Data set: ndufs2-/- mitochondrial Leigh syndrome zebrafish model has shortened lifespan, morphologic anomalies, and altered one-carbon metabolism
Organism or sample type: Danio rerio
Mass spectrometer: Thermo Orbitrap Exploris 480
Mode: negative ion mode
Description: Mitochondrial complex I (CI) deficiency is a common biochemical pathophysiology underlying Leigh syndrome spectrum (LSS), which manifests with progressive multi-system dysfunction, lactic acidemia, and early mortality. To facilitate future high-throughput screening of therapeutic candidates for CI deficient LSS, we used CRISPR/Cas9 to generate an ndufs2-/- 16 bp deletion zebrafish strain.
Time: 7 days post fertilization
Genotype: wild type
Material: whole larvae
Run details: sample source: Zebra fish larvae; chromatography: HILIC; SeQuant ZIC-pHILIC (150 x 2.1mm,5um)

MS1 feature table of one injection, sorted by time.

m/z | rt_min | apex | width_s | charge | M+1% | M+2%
166.015 | 8.98 | 4.3e5 | 11 | - | - | -
503.960 | 8.98 | 3.6e5 | 10 | - | - | -
726.035 | 8.98 | 3.1e5 | 9 | - | - | -
266.968 | 8.98 | 3.0e5 | 9 | - | - | -
259.971 | 8.98 | 1.6e5 | 30 | - | - | -
960.401 | 8.98 | 1.2e5 | 11 | - | - | -
236.024 | 8.98 | 1.1e5 | 24 | - | - | -
334.880 | 9.01 | 9.5e5 | 6 | - | - | -
326.990 | 9.01 | 8.1e5 | 11 | - | - | -
236.903 | 9.01 | 5.8e5 | 19 | - | - | -
162.042 | 9.01 | 4.9e5 | 10 | - | - | -
196.951 | 9.01 | 4.3e5 | 13 | - | - | -
427.965 | 9.01 | 4.2e5 | 16 | - | - | -
280.036 | 9.01 | 3.6e5 | 14 | - | - | -
206.032 | 9.01 | 3.2e5 | 10 | - | - | -
178.941 | 9.01 | 2.6e5 | 10 | - | - | -
525.942 | 9.01 | 2.5e5 | 14 | - | - | -
443.939 | 9.01 | 2.1e5 | 14 | - | - | -
412.870 | 9.01 | 1.8e5 | 9 | - | - | -
610.801 | 9.01 | 1.7e5 | 6 | - | - | -
640.965 | 9.01 | 1.6e5 | 7 | - | - | -
308.058 | 9.01 | 1.5e5 | 20 | - | - | -
214.892 | 9.01 | 1.2e5 | 19 | - | - | -
427.008 | 9.01 | 1.2e5 | 10 | - | - | -
512.824 | 9.03 | 7.9e5 | 9 | - | - | -
181.018 | 9.03 | 7.3e5 | 10 | - | - | -
232.903 | 9.03 | 7.2e5 | 16 | - | - | -
412.883 | 9.03 | 5.6e5 | 13 | - | - | -
189.052 | 9.03 | 4.0e5 | 11 | - | - | -
132.947 | 9.03 | 3.9e5 | 13 | - | - | -
527.906 | 9.03 | 3.9e5 | 11 | - | - | -
161.489 | 9.03 | 3.2e5 | 7 | - | - | -
390.901 | 9.03 | 2.6e5 | 7 | - | - | -
248.024 | 9.03 | 2.2e5 | 11 | - | - | -
336.888 | 9.03 | 2.2e5 | 7 | - | - | -
1152.179 | 9.03 | 1.8e5 | 16 | - | - | -
398.887 | 9.03 | 1.7e5 | 6 | - | - | -
134.944 | 9.03 | 1.4e5 | 13 | - | - | -
534.806 | 9.03 | 1.3e5 | 13 | - | - | -
216.929 | 9.05 | 1.9e6 | 13 | - | - | -
314.906 | 9.05 | 1.2e6 | 14 | - | - | -
196.895 | 9.05 | 1.1e6 | 16 | - | - | -
238.895 | 9.05 | 9.0e5 | 10 | - | - | -
265.149 | 9.05 | 9.0e5 | 22 | 1 | 18 | -
198.918 | 9.05 | 7.3e5 | 17 | - | - | -
182.013 | 9.05 | 6.4e5 | 10 | - | - | -
300.851 | 9.05 | 5.8e5 | 6 | - | - | -
202.874 | 9.05 | 4.5e5 | 9 | - | - | -
323.986 | 9.05 | 3.0e5 | 7 | - | - | -
318.861 | 9.05 | 3.0e5 | 7 | - | - | -
312.978 | 9.05 | 2.6e5 | 9 | - | - | -
146.025 | 9.05 | 2.4e5 | 298 | - | - | -
296.895 | 9.05 | 2.1e5 | 16 | - | - | -
312.919 | 9.05 | 1.9e5 | 10 | - | - | -
316.870 | 9.05 | 1.9e5 | 7 | - | - | -
197.895 | 9.05 | 1.8e5 | 14 | - | - | -
545.982 | 9.05 | 1.7e5 | 11 | - | - | -
524.000 | 9.05 | 1.6e5 | 9 | - | - | -
548.816 | 9.05 | 1.4e5 | 16 | - | - | -
96.972 | 9.05 | 1.3e5 | 7 | - | - | -
549.888 | 9.05 | 1.3e5 | 10 | - | - | -
140.918 | 9.08 | 2.0e6 | 11 | - | - | -
178.973 | 9.08 | 1.1e6 | 14 | - | - | -
122.907 | 9.08 | 5.5e5 | 10 | - | - | -
244.015 | 9.08 | 4.5e5 | 10 | - | - | -
330.880 | 9.08 | 4.4e5 | 14 | - | - | -
622.071 | 9.08 | 3.9e5 | 10 | - | - | -
325.185 | 9.08 | 3.6e5 | 23 | - | - | -
428.857 | 9.08 | 3.4e5 | 11 | - | - | -
225.056 | 9.08 | 2.7e5 | 10 | - | - | -
436.829 | 9.08 | 2.7e5 | 14 | - | - | -
362.051 | 9.08 | 2.1e5 | 10 | - | - | -
434.865 | 9.08 | 1.9e5 | 16 | - | - | -
194.944 | 9.08 | 1.8e5 | 9 | - | - | -
423.023 | 9.08 | 1.5e5 | 22 | - | - | -
191.998 | 9.08 | 1.4e5 | 6 | - | - | -
336.872 | 9.08 | 1.4e5 | 7 | - | - | -
267.030 | 9.08 | 1.4e5 | 14 | - | - | -
623.920 | 9.08 | 1.3e5 | 11 | - | - | -
298.861 | 9.08 | 1.3e5 | 9 | - | - | -
283.260 | 9.08 | 1.2e5 | 42 | - | - | -
394.847 | 9.08 | 1.2e5 | 16 | - | - | -
101.025 | 9.10 | 2.1e6 | 53 | - | - | -
177.041 | 9.10 | 1.7e6 | 14 | 1 | 5 | -
96.970 | 9.10 | 1.2e6 | 9 | - | - | -
239.024 | 9.10 | 9.0e5 | 13 | - | - | -
172.026 | 9.10 | 3.5e5 | 14 | - | - | -
255.236 | 9.10 | 3.2e5 | 9 | - | - | -
311.169 | 9.10 | 2.7e5 | 20 | - | - | -
203.020 | 9.10 | 2.6e5 | 17 | - | - | -
286.069 | 9.10 | 2.5e5 | 11 | - | - | -
170.997 | 9.10 | 1.7e5 | 27 | - | - | -
160.025 | 9.10 | 1.5e5 | 22 | - | - | -
532.842 | 9.10 | 1.1e5 | 14 | - | - | -
197.013 | 9.13 | 3.1e5 | 11 | - | - | -
439.097 | 9.13 | 3.0e5 | 11 | - | - | -
210.992 | 9.13 | 1.6e5 | 16 | - | - | -
254.914 | 9.15 | 1.4e6 | 20 | - | - | -
270.030 | 9.15 | 3.0e5 | 10 | - | - | -
314.881 | 9.15 | 2.4e5 | 20 | - | - | -
389.061 | 9.15 | 2.2e5 | 20 | - | - | -
352.862 | 9.15 | 2.1e5 | 22 | - | - | -
241.060 | 9.15 | 1.9e5 | 19 | - | - | -
318.877 | 9.15 | 1.9e5 | 24 | - | - | -
157.015 | 9.15 | 1.7e5 | 22 | - | - | -
450.839 | 9.15 | 1.6e5 | 16 | - | - | -
334.852 | 9.15 | 1.6e5 | 7 | - | - | -
475.031 | 9.15 | 1.4e5 | 9 | - | - | -
960.232 | 9.15 | 1.3e5 | 14 | - | - | -
296.870 | 9.15 | 1.2e5 | 11 | - | - | -
103.004 | 9.17 | 2.1e6 | 10 | - | - | -
357.060 | 9.17 | 4.2e5 | 10 | - | - | -
240.019 | 9.17 | 3.7e5 | 11 | - | - | -
517.137 | 9.17 | 1.4e5 | 11 | - | - | -
425.578 | 9.17 | 1.3e5 | 6 | - | - | -
207.015 | 9.20 | 1.5e6 | 30 | - | - | -
357.000 | 9.20 | 1.3e6 | 13 | 1 | 8 | -
174.947 | 9.20 | 1.1e6 | 11 | - | - | -
378.982 | 9.20 | 4.1e5 | 11 | - | - | -
242.992 | 9.20 | 2.9e5 | 10 | - | - | -
173.010 | 9.20 | 2.7e5 | 16 | - | - | -
325.078 | 9.20 | 1.2e5 | 9 | - | - | -
166.018 | 9.20 | 1.2e5 | 7 | - | - | -
133.014 | 9.22 | 9.0e5 | 6 | - | - | -
284.948 | 9.22 | 4.0e5 | 10 | - | - | -
267.019 | 9.22 | 3.7e5 | 13 | - | - | -
519.053 | 9.22 | 2.4e5 | 7 | - | - | -
314.020 | 9.22 | 2.4e5 | 13 | - | - | -
298.070 | 9.22 | 2.0e5 | 9 | - | - | -
234.914 | 9.22 | 1.6e5 | 27 | - | - | -
476.959 | 9.22 | 1.4e5 | 16 | - | - | -
1152.381 | 9.22 | 1.4e5 | 16 | - | - | -
1047.435 | 9.22 | 1.3e5 | 14 | - | - | -
264.974 | 9.22 | 1.2e5 | 10 | - | - | -
166.997 | 9.22 | 1.2e5 | 9 | - | - | -
338.989 | 9.22 | 1.2e5 | 7 | - | - | -
261.073 | 9.25 | 1.5e6 | 17 | 1 | 9 | -
629.136 | 9.25 | 1.3e6 | 12 | 1 | 21 | -
387.011 | 9.25 | 9.7e5 | 9 | 1 | 7 | -
549.064 | 9.25 | 3.8e5 | 7 | - | - | -
199.002 | 9.25 | 2.7e5 | 9 | - | - | -
285.272 | 9.25 | 2.6e5 | 37 | - | - | -
579.074 | 9.25 | 2.2e5 | 7 | - | - | -
424.967 | 9.25 | 1.5e5 | 10 | - | - | -
506.970 | 9.25 | 1.4e5 | 7 | - | - | -
161.010 | 9.25 | 1.3e5 | 12 | - | - | -
359.050 | 9.25 | 1.2e5 | 16 | - | - | -
145.016 | 9.25 | 1.2e5 | 9 | - | - | -
498.941 | 9.25 | 1.2e5 | 9 | - | - | -
100.004 | 9.25 | 1.2e5 | 26 | - | - | -
130.999 | 9.27 | 8.2e5 | 9 | - | - | -
241.012 | 9.27 | 5.3e5 | 9 | - | - | -
330.051 | 9.27 | 2.4e5 | 6 | - | - | -
222.008 | 9.27 | 2.0e5 | 13 | - | - | -
367.011 | 9.27 | 1.5e5 | 6 | - | - | -
199.970 | 9.27 | 1.5e5 | 7 | - | - | -
194.906 | 9.27 | 1.5e5 | 10 | - | - | -
528.952 | 9.27 | 1.4e5 | 9 | - | - | -
318.030 | 9.27 | 1.3e5 | 9 | - | - | -
319.044 | 9.29 | 1.3e6 | 12 | 1 | 9 | -
408.993 | 9.29 | 3.9e5 | 10 | - | - | -
182.010 | 9.29 | 3.8e5 | 17 | - | - | -
185.010 | 9.29 | 3.3e5 | 9 | - | - | -
167.002 | 9.29 | 2.0e5 | 17 | - | - | -
252.925 | 9.29 | 1.9e5 | 14 | - | - | -
255.237 | 9.29 | 1.8e5 | 14 | - | - | -
1047.344 | 9.32 | 1.7e5 | 27 | - | - | -
230.992 | 9.34 | 1.4e5 | 10 | - | - | -
566.052 | 9.37 | 9.2e5 | 4 | - | - | -
349.022 | 9.37 | 6.0e5 | 13 | 1 | 16 | -
305.033 | 9.37 | 5.2e5 | 9 | - | - | -
425.081 | 9.37 | 4.8e5 | 11 | 1 | 21 | -
184.002 | 9.37 | 3.7e5 | 10 | - | - | -
252.974 | 9.37 | 3.4e5 | 9 | - | - | -
573.117 | 9.37 | 2.2e5 | 9 | - | - | -
289.018 | 9.37 | 1.8e5 | 7 | - | - | -
1047.617 | 9.37 | 1.5e5 | 19 | - | - | -
348.026 | 9.37 | 1.5e5 | 10 | - | - | -
238.977 | 9.37 | 1.4e5 | 7 | - | - | -
298.932 | 9.37 | 1.4e5 | 16 | - | - | -
308.993 | 9.39 | 1.0e6 | 7 | - | - | -
274.026 | 9.39 | 9.7e5 | 7 | - | - | -
223.046 | 9.39 | 3.4e5 | 14 | - | - | -
196.013 | 9.39 | 2.2e5 | 6 | - | - | -
316.955 | 9.39 | 2.1e5 | 14 | - | - | -
515.716 | 9.39 | 1.7e5 | 14 | - | - | -
445.581 | 9.39 | 1.7e5 | 11 | - | - | -
186.939 | 9.39 | 1.6e5 | 13 | - | - | -
154.997 | 9.39 | 1.5e5 | 7 | - | - | -
277.038 | 9.39 | 1.3e5 | 10 | - | - | -
386.970 | 9.41 | 3.2e5 | 9 | - | - | -
184.942 | 9.41 | 2.1e5 | 11 | - | - | -
960.148 | 9.41 | 1.8e5 | 10 | - | - | -
197.013 | 9.44 | 3.4e5 | 13 | - | - | -
349.055 | 9.44 | 1.7e5 | 9 | - | - | -
221.031 | 9.46 | 1.0e6 | 4 | - | - | -
685.008 | 9.46 | 8.5e5 | 10 | 1 | 17 | -
314.966 | 9.46 | 6.0e5 | 14 | 1 | 18 | -
235.992 | 9.46 | 3.5e5 | 10 | - | - | -
700.982 | 9.46 | 3.4e5 | 9 | - | - | -
609.013 | 9.46 | 2.0e5 | 6 | - | - | -
313.970 | 9.46 | 1.7e5 | 14 | - | - | -
196.001 | 9.46 | 1.4e5 | 10 | - | - | -
624.987 | 9.46 | 1.4e5 | 7 | - | - | -
516.218 | 9.46 | 1.1e5 | 7 | - | - | -
587.031 | 9.49 | 2.1e6 | 9 | 1 | 14 | -
210.008 | 9.49 | 1.6e6 | 13 | - | - | -
236.988 | 9.49 | 1.4e6 | 14 | - | - | -
322.045 | 9.49 | 1.0e6 | 9 | 1 | 9 | -
182.997 | 9.49 | 1.0e6 | 16 | - | - | -
603.005 | 9.49 | 8.9e5 | 10 | 1 | 15 | -
535.038 | 9.49 | 5.3e5 | 13 | 1 | 12 | -
706.990 | 9.49 | 4.5e5 | 9 | 1 | 14 | -
722.964 | 9.49 | 3.9e5 | 9 | 1 | 18 | -
323.029 | 9.49 | 1.9e5 | 9 | - | - | -
594.096 | 9.49 | 1.8e5 | 10 | - | - | -
443.125 | 9.51 | 5.1e5 | 11 | 1 | 23 | -
378.982 | 9.51 | 4.6e5 | 9 | - | - | -
847.061 | 9.51 | 3.5e5 | 7 | - | - | -
362.051 | 9.51 | 2.7e5 | 13 | - | - | -
434.125 | 9.51 | 2.4e5 | 11 | - | - | -
480.983 | 9.51 | 1.9e5 | 10 | - | - | -
394.956 | 9.51 | 1.9e5 | 7 | - | - | -
194.997 | 9.53 | 2.0e6 | 13 | - | - | -
152.987 | 9.53 | 9.8e5 | 4 | - | - | -
357.000 | 9.53 | 6.6e5 | 10 | - | - | -
536.070 | 9.53 | 5.5e5 | 11 | 1 | 14 | -
337.001 | 9.53 | 3.9e5 | 7 | - | - | -
194.906 | 9.53 | 2.6e5 | 11 | - | - | -
341.026 | 9.53 | 2.4e5 | 9 | - | - | -
416.967 | 9.53 | 2.0e5 | 7 | - | - | -
519.053 | 9.56 | 1.1e6 | 7 | 1 | 17 | -
217.003 | 9.56 | 8.7e5 | 6 | - | - | -
264.475 | 9.56 | 7.6e5 | 4 | - | - | -
467.045 | 9.56 | 4.3e5 | 6 | - | - | -
423.023 | 9.56 | 3.6e5 | 6 | - | - | -
388.966 | 9.56 | 3.3e5 | 6 | - | - | -
199.002 | 9.56 | 3.2e5 | 9 | - | - | -
310.989 | 9.56 | 2.5e5 | 7 | - | - | -
225.008 | 9.56 | 2.2e5 | 10 | - | - | -
89.025 | 9.58 | 2.0e6 | 9 | - | - | -
546.504 | 9.58 | 7.6e5 | 9 | 2 | 39 | -
647.918 | 9.58 | 4.0e5 | 9 | - | - | -
590.979 | 9.58 | 3.6e5 | 6 | - | - | -
508.994 | 9.58 | 2.9e5 | 11 | - | - | -
788.002 | 9.58 | 2.8e5 | 9 | - | - | -
809.971 | 9.58 | 1.9e5 | 6 | - | - | -
139.004 | 9.58 | 1.9e5 | 30 | - | - | -
885.966 | 9.58 | 1.8e5 | 7 | - | - | -
663.892 | 9.58 | 1.8e5 | 10 | - | - | -
141.020 | 9.58 | 1.6e5 | 30 | - | - | -
213.186 | 9.58 | 1.6e5 | 117 | - | - | -
787.989 | 9.60 | 1.2e6 | 9 | 1 | 20 | -
134.047 | 9.60 | 6.2e5 | 6 | - | - | -
264.976 | 9.60 | 5.5e5 | 6 | - | - | -
766.020 | 9.60 | 4.1e5 | 10 | - | - | -
294.986 | 9.60 | 3.0e5 | 4 | - | - | -
257.240 | 9.60 | 2.8e5 | 17 | - | - | -
587.961 | 9.60 | 2.8e5 | 13 | - | - | -
646.989 | 9.60 | 2.6e5 | 9 | - | - | -
127.015 | 9.60 | 2.3e5 | 333 | - | - | -
351.057 | 9.60 | 2.0e5 | 10 | - | - | -
126.498 | 9.60 | 1.5e5 | 14 | - | - | -
641.923 | 9.60 | 1.4e5 | 6 | - | - | -
505.975 | 9.63 | 9.2e5 | 13 | - | - | -
393.491 | 9.63 | 6.0e5 | 10 | - | - | -
286.479 | 9.63 | 5.6e5 | 6 | 2 | 53 | -
657.974 | 9.63 | 4.1e5 | 9 | 2 | 75 | -
577.448 | 9.63 | 3.5e5 | 16 | 2 | 104 | -
735.981 | 9.63 | 3.4e5 | 13 | - | - | -
367.487 | 9.63 | 3.0e5 | 7 | - | - | -
159.015 | 9.63 | 2.1e5 | 14 | - | - | -
1095.929 | 9.63 | 2.1e5 | 13 | - | - | -
587.937 | 9.63 | 2.1e5 | 11 | - | - | -
238.982 | 9.63 | 1.8e5 | 19 | - | - | -
723.913 | 9.63 | 1.7e5 | 7 | - | - | -
550.943 | 9.63 | 1.5e5 | 16 | - | - | -
173.119 | 9.63 | 1.2e5 | 16 | - | - | -
888.599 | 9.63 | 1.1e5 | 7 | - | - | -
538.950 | 9.65 | 1.2e6 | 14 | - | - | -
281.249 | 9.65 | 1.1e6 | 148 | - | - | -
154.015 | 9.65 | 8.2e5 | 10 | - | - | -
911.472 | 9.65 | 3.3e5 | 13 | 2 | 75 | -
506.009 | 9.65 | 3.2e5 | 16 | - | - | -
830.446 | 9.65 | 3.1e5 | 13 | 2 | 89 | -
226.778 | 9.65 | 2.9e5 | 9 | - | - | -
325.974 | 9.65 | 2.5e5 | 10 | - | - | -
544.949 | 9.65 | 2.1e5 | 21 | - | - | -
811.422 | 9.65 | 2.1e5 | 16 | - | - | -
1056.937 | 9.65 | 1.9e5 | 17 | - | - | -
1106.915 | 9.65 | 1.8e5 | 11 | - | - | -
314.019 | 9.65 | 1.7e5 | 11 | - | - | -
166.995 | 9.65 | 1.6e5 | 16 | - | - | -
283.462 | 9.65 | 1.4e5 | 13 | - | - | -
392.904 | 9.68 | 1.9e6 | 14 | - | - | -
301.475 | 9.68 | 1.7e6 | 11 | 2 | 20 | -
770.473 | 9.68 | 1.6e6 | 11 | 2 | 57 | -
535.947 | 9.68 | 1.2e6 | 11 | 2 | 42 | -
311.470 | 9.68 | 1.2e6 | 14 | 2 | 19 | -
1057.926 | 9.68 | 1.1e6 | 7 | 1 | 33 | -
669.971 | 9.68 | 1.1e6 | 10 | 1 | 35 | 30
282.463 | 9.68 | 1.1e6 | 13 | - | - | -
563.935 | 9.68 | 8.2e5 | 10 | - | - | -
174.993 | 9.68 | 6.9e5 | 16 | - | - | -
334.482 | 9.68 | 6.1e5 | 11 | 2 | 33 | -
803.433 | 9.68 | 5.3e5 | 14 | 2 | 63 | -
342.470 | 9.68 | 4.9e5 | 11 | - | - | -
1053.931 | 9.68 | 4.7e5 | 11 | - | - | -
546.937 | 9.68 | 4.4e5 | 16 | - | - | -
573.964 | 9.68 | 4.0e5 | 11 | - | - | -
538.943 | 9.68 | 4.0e5 | 9 | 1 | 41 | -
1064.918 | 9.68 | 3.8e5 | 11 | - | - | -
1042.945 | 9.68 | 3.5e5 | 10 | 1 | 40 | -
427.020 | 9.68 | 3.4e5 | 11 | - | - | -
312.469 | 9.68 | 3.3e5 | 6 | - | - | -
880.938 | 9.68 | 3.2e5 | 10 | - | - | -
565.932 | 9.68 | 2.4e5 | 14 | - | - | -
171.139 | 9.68 | 2.4e5 | 21 | - | - | -
1050.935 | 9.68 | 2.4e5 | 10 | - | - | -
543.435 | 9.68 | 2.4e5 | 10 | 2 | 95 | -
278.872 | 9.68 | 2.4e5 | 12 | - | - | -
609.949 | 9.68 | 2.3e5 | 11 | - | - | -
668.978 | 9.68 | 2.3e5 | 19 | - | - | -
523.991 | 9.68 | 2.0e5 | 7 | - | - | -
873.614 | 9.68 | 1.9e5 | 10 | 3 | 194 | -
110.025 | 9.68 | 1.7e5 | 13 | - | - | -
176.981 | 9.68 | 1.6e5 | 17 | - | - | -
881.272 | 9.68 | 1.5e5 | 9 | 3 | 125 | -
609.962 | 9.70 | 1.8e6 | 21 | 1 | 19 | 18
524.963 | 9.70 | 1.8e6 | 11 | - | - | -
1045.940 | 9.70 | 1.6e6 | 13 | 2 | 74 | -
590.981 | 9.70 | 1.4e6 | 13 | 1 | 20 | -
1035.456 | 9.70 | 1.0e6 | 11 | 1 | 32 | -
264.976 | 9.70 | 9.7e5 | 10 | 2 | 31 | -
789.446 | 9.70 | 8.5e5 | 10 | 1 | 39 | -
312.464 | 9.70 | 7.6e5 | 14 | - | - | -
1056.925 | 9.70 | 7.2e5 | 13 | 2 | 64 | -
408.012 | 9.70 | 5.0e5 | 16 | - | - | -
410.915 | 9.70 | 4.3e5 | 13 | - | - | -
565.963 | 9.70 | 4.0e5 | 10 | 1 | 34 | -
800.435 | 9.70 | 3.9e5 | 16 | 2 | 101 | -
1058.429 | 9.70 | 3.7e5 | 12 | 2 | 102 | -
789.947 | 9.70 | 3.6e5 | 10 | 2 | 93 | -
568.954 | 9.70 | 3.6e5 | 7 | 2 | 69 | -
873.279 | 9.70 | 3.5e5 | 4 | - | - | -
508.014 | 9.70 | 3.5e5 | 14 | - | - | -
158.926 | 9.70 | 3.4e5 | 13 | - | - | -
126.498 | 9.70 | 3.1e5 | 13 | - | - | -
394.901 | 9.70 | 2.9e5 | 10 | - | - | -
281.965 | 9.70 | 2.8e5 | 14 | - | - | -
86.829 | 9.70 | 2.7e5 | 9 | - | - | -
292.087 | 9.70 | 2.6e5 | 27 | - | - | -
1094.929 | 9.70 | 2.4e5 | 16 | - | - | -
168.016 | 9.70 | 2.0e5 | 20 | - | - | -
532.451 | 9.70 | 1.8e5 | 7 | - | - | -
335.481 | 9.70 | 1.8e5 | 16 | - | - | -
1055.598 | 9.70 | 1.8e5 | 6 | - | - | -
487.979 | 9.70 | 1.8e5 | 11 | - | - | -
476.991 | 9.70 | 1.8e5 | 10 | - | - | -
558.912 | 9.70 | 1.5e5 | 12 | - | - | -
114.996 | 9.70 | 1.5e5 | 10 | - | - | -
135.020 | 9.70 | 1.3e5 | 37 | - | - | -
286.976 | 9.70 | 1.3e5 | 12 | - | - | -
288.084 | 9.70 | 1.2e5 | 23 | - | - | -
179.020 | 9.72 | 1.1e6 | 10 | - | - | -
202.027 | 9.72 | 1.1e6 | 17 | - | - | -
565.956 | 9.72 | 8.1e5 | 16 | 1 | 17 | -
576.947 | 9.72 | 8.1e5 | 14 | - | - | -
195.993 | 9.72 | 6.2e5 | 9 | - | - | -
152.003 | 9.72 | 4.2e5 | 7 | - | - | -
105.020 | 9.72 | 4.2e5 | 23 | - | - | -
547.958 | 9.72 | 4.0e5 | 16 | - | - | -
685.948 | 9.72 | 3.3e5 | 13 | 1 | 30 | -
583.967 | 9.72 | 3.3e5 | 19 | - | - | -
313.463 | 9.72 | 3.3e5 | 14 | - | - | -
570.965 | 9.72 | 3.3e5 | 16 | - | - | -
98.025 | 9.72 | 3.1e5 | 13 | - | - | -
257.240 | 9.72 | 2.7e5 | 20 | - | - | -
841.431 | 9.72 | 2.5e5 | 11 | 2 | 104 | -
1062.920 | 9.72 | 2.4e5 | 10 | - | - | -
323.038 | 9.72 | 2.2e5 | 33 | - | - | -
346.056 | 9.72 | 2.2e5 | 17 | - | - | -
278.952 | 9.72 | 2.1e5 | 14 | - | - | -
588.438 | 9.72 | 1.8e5 | 14 | - | - | -
236.993 | 9.72 | 1.8e5 | 17 | - | - | -
304.471 | 9.72 | 1.8e5 | 12 | - | - | -
158.925 | 9.72 | 1.8e5 | 13 | - | - | -
242.221 | 9.72 | 1.5e5 | 80 | - | - | -
1093.008 | 9.72 | 1.4e5 | 16 | - | - | -
285.479 | 9.75 | 1.6e6 | 14 | 2 | 43 | -
134.048 | 9.75 | 1.6e6 | 13 | - | - | -
254.982 | 9.75 | 1.5e6 | 17 | - | - | -
543.945 | 9.75 | 1.3e6 | 21 | - | - | -
505.999 | 9.75 | 1.1e6 | 14 | - | - | -
549.941 | 9.75 | 8.5e5 | 21 | - | - | -
265.148 | 9.75 | 7.4e5 | 24 | - | - | -
272.481 | 9.75 | 6.0e5 | 13 | - | - | -
535.953 | 9.75 | 5.9e5 | 14 | 2 | 40 | -
241.980 | 9.75 | 4.7e5 | 20 | - | - | -
263.974 | 9.75 | 4.0e5 | 17 | - | - | -
